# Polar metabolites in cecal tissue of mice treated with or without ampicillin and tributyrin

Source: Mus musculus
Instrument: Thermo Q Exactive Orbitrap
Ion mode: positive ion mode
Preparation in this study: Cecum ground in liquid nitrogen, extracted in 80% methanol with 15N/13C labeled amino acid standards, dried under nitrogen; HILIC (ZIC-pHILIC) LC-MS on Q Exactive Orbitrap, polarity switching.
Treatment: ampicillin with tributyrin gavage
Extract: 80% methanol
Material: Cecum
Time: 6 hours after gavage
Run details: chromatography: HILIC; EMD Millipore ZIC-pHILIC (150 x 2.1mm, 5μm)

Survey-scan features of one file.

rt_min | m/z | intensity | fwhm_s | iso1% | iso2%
18.62 | 94.929 | 1.4e7 | 21 | - | -
18.62 | 176.875 | 6.7e6 | 19 | 1 | 22
18.65 | 96.928 | 2.2e6 | 21 | - | -
18.68 | 122.924 | 1.6e6 | 25 | 1 | 16
18.75 | 160.901 | 6.7e6 | 15 | 1 | 15
18.78 | 78.956 | 6.7e6 | 17 | - | -
18.78 | 200.894 | 1.2e6 | 11 | - | -
18.84 | 144.927 | 1.5e7 | 15 | 1 | 7
18.84 | 184.920 | 2.6e6 | 15 | 1 | 7
18.84 | 214.930 | 1.1e6 | 15 | - | -
18.84 | 212.915 | 1.1e6 | 15 | - | -
18.87 | 250.892 | 1.6e6 | 15 | - | -
18.87 | 252.907 | 1.2e6 | 15 | - | -
19.02 | 64.016 | 1.1e7 | 31 | - | -
19.02 | 236.933 | 5.0e6 | 23 | 3 | 2
19.02 | 196.941 | 4.7e6 | 27 | 3 | -
19.02 | 302.905 | 2.0e6 | 23 | - | -
19.02 | 226.951 | 2.0e6 | 27 | 5 | -
19.02 | 304.921 | 1.2e6 | 23 | 5 | -
19.02 | 212.936 | 1.1e6 | 27 | - | -
19.02 | 332.916 | 9.2e5 | 22 | - | -
19.02 | 130.969 | 8.8e5 | 25 | - | -
19.05 | 128.953 | 7.5e7 | 27 | 1 | -
19.05 | 90.976 | 1.9e7 | 27 | 1 | -
19.05 | 62.982 | 1.4e7 | 31 | - | -
19.05 | 168.946 | 1.2e7 | 25 | 1 | 1
19.05 | 234.918 | 6.9e6 | 23 | - | -
19.05 | 198.956 | 5.9e6 | 23 | 2 | -
19.05 | 264.928 | 3.3e6 | 23 | 4 | 1
19.05 | 158.964 | 3.0e6 | 27 | 3 | -
19.05 | 296.918 | 2.9e6 | 23 | 4 | 2
19.05 | 318.900 | 2.5e6 | 23 | - | -
19.05 | 274.910 | 2.1e6 | 23 | 2 | -
19.05 | 252.928 | 1.4e6 | 23 | - | -
19.05 | 106.971 | 1.2e6 | 31 | - | -
19.05 | 380.900 | 9.0e5 | 22 | - | -
19.06 | 486.864 | 1.3e6 | 20 | 7 | 3
19.06 | 570.847 | 1.2e6 | 20 | 7 | 4
19.06 | 508.846 | 8.5e5 | 20 | 6 | 3
19.09 | 446.846 | 1.4e6 | 20 | 5 | -
19.09 | 448.862 | 8.0e5 | 20 | 5 | -
19.20 | 130.086 | 2.2e6 | 18 | 6 | -
19.20 | 84.081 | 9.7e5 | 18 | 6 | -
19.23 | 147.113 | 8.2e6 | 17 | 7 | -
19.26 | 234.077 | 8.8e5 | 31 | - | -
19.58 | 175.119 | 4.8e7 | 27 | 6 | -
19.58 | 185.127 | 4.7e6 | 27 | - | -
22.69 | 188.176 | 1.3e7 | 42 | 10 | -
23.35 | 212.095 | 3.9e6 | 455 | - | -
23.35 | 104.070 | 3.7e6 | 467 | - | -
25.44 | 102.128 | 9.5e5 | 482 | - | -
25.44 | 79.021 | 8.3e5 | 410 | - | -
26.34 | 74.096 | 8.7e5 | 488 | - | -
26.70 | 88.112 | 1.3e6 | 447 | - | -
26.87 | 100.112 | 1.8e6 | 516 | - | -
26.90 | 276.196 | 1.8e6 | 14 | 18 | 2
26.97 | 172.133 | 8.0e5 | 153 | - | -
27.00 | 338.341 | 8.2e5 | 14 | 25 | 2
